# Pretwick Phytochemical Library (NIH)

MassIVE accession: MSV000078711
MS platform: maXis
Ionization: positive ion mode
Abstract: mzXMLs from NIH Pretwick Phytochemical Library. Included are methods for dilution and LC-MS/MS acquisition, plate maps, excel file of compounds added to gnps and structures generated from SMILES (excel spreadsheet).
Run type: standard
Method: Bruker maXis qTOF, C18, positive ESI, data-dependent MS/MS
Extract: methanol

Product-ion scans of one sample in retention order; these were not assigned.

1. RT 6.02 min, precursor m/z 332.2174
mz | RelativeIntensity
----- | -----
206.9687 | 594
211.8504 | 387
218.1802 | 585
220.0392 | 358
240.2689 | 1000
275.1034 | 387

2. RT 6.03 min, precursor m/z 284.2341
mz | RelativeIntensity
----- | -----
157.1229 | 1000
251.0126 | 830
281.1109 | 787

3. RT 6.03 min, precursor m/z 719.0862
mz | RelativeIntensity
----- | -----
240.9649 | 257
243.9711 | 206
336.9055 | 251
371.1655 | 1000
373.1534 | 292
401.1566 | 280
406.9375 | 206
508.1506 | 229
716.0686 | 223
717.2958 | 206

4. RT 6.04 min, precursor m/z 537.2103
mz | RelativeIntensity
----- | -----
113.0558 | 790
127.0343 | 772
235.0726 | 825
259.1080 | 948
369.2152 | 702
371.1716 | 737
385.9756 | 1000
492.5867 | 702
519.2606 | 912
531.6102 | 702

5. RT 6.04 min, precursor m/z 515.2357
mz | RelativeIntensity
----- | -----
105.0328 | 204
115.0241 | 387
123.0463 | 257
133.0287 | 288
142.9625 | 251
143.0157 | 1000
175.0319 | 204
263.0474 | 220
323.2452 | 215
389.1336 | 215

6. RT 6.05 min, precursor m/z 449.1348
mz | RelativeIntensity
----- | -----
111.0439 | 545
236.9867 | 455
291.0239 | 477
369.1502 | 534
372.1658 | 511
392.1688 | 511
401.1702 | 580
405.1779 | 511
419.1848 | 1000
437.1898 | 568

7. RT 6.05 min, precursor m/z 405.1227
mz | RelativeIntensity
----- | -----
115.8536 | 702
121.0586 | 860
123.8667 | 579
132.0951 | 631
133.0369 | 754
133.0667 | 561
176.0949 | 1000
195.0786 | 965
261.1721 | 614
285.1495 | 596

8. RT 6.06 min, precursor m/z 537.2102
mz | RelativeIntensity
----- | -----
188.1254 | 1000
282.9354 | 723
394.6764 | 611
404.2715 | 630
405.1644 | 648
420.1757 | 667
455.1351 | 833
511.4439 | 704
514.2293 | 630
535.3517 | 723

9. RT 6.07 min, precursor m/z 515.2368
mz | RelativeIntensity
----- | -----
105.0022 | 220
105.0960 | 197
115.0213 | 453
116.0207 | 202
133.0322 | 242
133.9819 | 247
143.0162 | 1000
144.0114 | 278
325.1586 | 215
371.1677 | 202

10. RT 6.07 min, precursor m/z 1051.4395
mz | RelativeIntensity
----- | -----
355.1417 | 27
356.0226 | 34
370.3669 | 29
388.8154 | 31
519.8999 | 28
536.0104 | 27
537.3926 | 1000
538.3954 | 512
539.3959 | 176
540.3933 | 43

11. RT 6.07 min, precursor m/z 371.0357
mz | RelativeIntensity
----- | -----
97.0637 | 371
100.1119 | 768
105.0776 | 324
142.1579 | 1000
143.1598 | 298
202.1800 | 344
232.9594 | 292
250.8673 | 278
285.2703 | 271
324.3354 | 675

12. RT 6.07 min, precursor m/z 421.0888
mz | RelativeIntensity
----- | -----
146.9828 | 1000
219.9504 | 320
221.0526 | 880
233.0566 | 253
294.9755 | 287
321.1448 | 653
322.1443 | 393
383.1068 | 247
383.1496 | 253
405.2765 | 273

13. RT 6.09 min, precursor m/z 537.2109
mz | RelativeIntensity
----- | -----
184.0691 | 594
210.9126 | 725
262.0121 | 710
276.0315 | 754
290.1077 | 638
369.2177 | 1000
371.1560 | 928
417.1784 | 681
464.1169 | 638
497.3153 | 594

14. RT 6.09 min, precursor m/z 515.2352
mz | RelativeIntensity
----- | -----
117.0197 | 228
117.1015 | 330
133.0348 | 234
139.0160 | 259
143.0181 | 1000
244.0610 | 254
268.2569 | 249
337.9142 | 213
371.1638 | 208
507.2801 | 249

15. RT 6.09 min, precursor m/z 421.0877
mz | RelativeIntensity
----- | -----
146.9799 | 853
177.8712 | 385
203.0416 | 422
221.0501 | 339
222.0600 | 413
283.1129 | 339
321.1433 | 1000
322.2082 | 468
365.1458 | 541
419.1683 | 349

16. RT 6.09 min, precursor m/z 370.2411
mz | RelativeIntensity
----- | -----
97.0757 | 52
100.1125 | 293
101.1204 | 52
107.9698 | 46
142.1595 | 1000
147.1231 | 47
172.1108 | 52
202.1815 | 47
243.0049 | 88
324.3249 | 103

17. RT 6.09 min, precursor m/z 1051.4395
mz | RelativeIntensity
----- | -----
140.1423 | 28
296.1081 | 28
371.1550 | 56
372.1848 | 29
520.0180 | 29
537.3920 | 1000
538.3970 | 464
539.3972 | 139
540.4047 | 51
541.1142 | 35

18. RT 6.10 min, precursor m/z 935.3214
mz | RelativeIntensity
----- | -----
112.9415 | 66
241.1841 | 71
242.1897 | 72
321.1447 | 171
357.1539 | 74
419.1803 | 259
421.2305 | 1000
422.2356 | 152
537.3910 | 121
538.4277 | 77

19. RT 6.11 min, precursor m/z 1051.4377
mz | RelativeIntensity
----- | -----
128.9549 | 21
321.0838 | 21
365.1344 | 21
371.1567 | 30
379.4460 | 22
447.8867 | 21
537.3928 | 1000
538.3940 | 375
539.3881 | 112
540.3930 | 65

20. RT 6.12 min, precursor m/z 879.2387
mz | RelativeIntensity
----- | -----
162.0657 | 87
261.9928 | 95
332.4015 | 108
361.2504 | 108
365.1368 | 1000
366.1447 | 214
367.1363 | 95
537.3914 | 178
538.3921 | 119
539.4045 | 100

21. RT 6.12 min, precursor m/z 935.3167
mz | RelativeIntensity
----- | -----
309.1253 | 176
321.1374 | 274
357.1304 | 152
419.1803 | 1000
420.1950 | 446
420.8124 | 155
421.2317 | 648
423.1510 | 152
537.3962 | 142
606.1011 | 149

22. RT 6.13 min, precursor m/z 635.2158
mz | RelativeIntensity
----- | -----
132.9840 | 851
155.0688 | 872
224.9790 | 915
352.7743 | 766
371.2792 | 766
463.2598 | 1000
537.3832 | 787
580.3334 | 787
589.0584 | 787
600.4403 | 766

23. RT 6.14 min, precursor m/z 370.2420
mz | RelativeIntensity
----- | -----
100.1136 | 399
107.0515 | 216
142.1595 | 1000
167.9972 | 188
186.0402 | 202
199.0443 | 252
202.1763 | 404
204.0811 | 266
268.2374 | 202
268.9717 | 161

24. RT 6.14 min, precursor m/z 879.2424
mz | RelativeIntensity
----- | -----
158.9743 | 103
262.1282 | 97
365.1357 | 1000
366.1388 | 386
367.1290 | 93
371.1572 | 91
537.3940 | 280
538.3864 | 192
539.3954 | 97
547.3779 | 91

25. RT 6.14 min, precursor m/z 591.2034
mz | RelativeIntensity
----- | -----
137.0914 | 708
185.0832 | 854
216.9383 | 646
279.1353 | 729
371.1676 | 1000
372.2156 | 708
383.1615 | 688
435.7177 | 708
438.7724 | 771
467.0071 | 667

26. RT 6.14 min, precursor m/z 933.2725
mz | RelativeIntensity
----- | -----
313.0922 | 121
348.2360 | 129
357.1366 | 199
371.1757 | 146
419.0872 | 129
419.1795 | 1000
420.1794 | 372
421.1819 | 151
421.2268 | 199
928.0562 | 132

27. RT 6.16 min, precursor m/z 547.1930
mz | RelativeIntensity
----- | -----
128.9595 | 962
132.9061 | 736
143.9638 | 1000
167.9303 | 773
179.1211 | 849
239.1609 | 962
267.1271 | 906
401.1645 | 679
438.1974 | 755
447.9333 | 736

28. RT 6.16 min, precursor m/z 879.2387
mz | RelativeIntensity
----- | -----
306.7681 | 135
365.1343 | 1000
366.1385 | 419
367.1461 | 216
371.1626 | 177
385.1643 | 135
484.1684 | 141
521.1718 | 162
537.3946 | 383
538.4036 | 581

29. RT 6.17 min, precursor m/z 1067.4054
mz | RelativeIntensity
----- | -----
313.1770 | 1000
313.2029 | 460
323.1201 | 460
371.1529 | 566
553.3695 | 584
553.3835 | 929
554.3399 | 531
554.3787 | 734
624.0731 | 442
810.3245 | 451

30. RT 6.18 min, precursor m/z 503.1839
mz | RelativeIntensity
----- | -----
126.9694 | 574
260.1121 | 547
295.1470 | 640
301.1679 | 613
346.3042 | 520
357.1734 | 574
371.1571 | 1000
372.1125 | 574
387.1971 | 533
419.2061 | 560
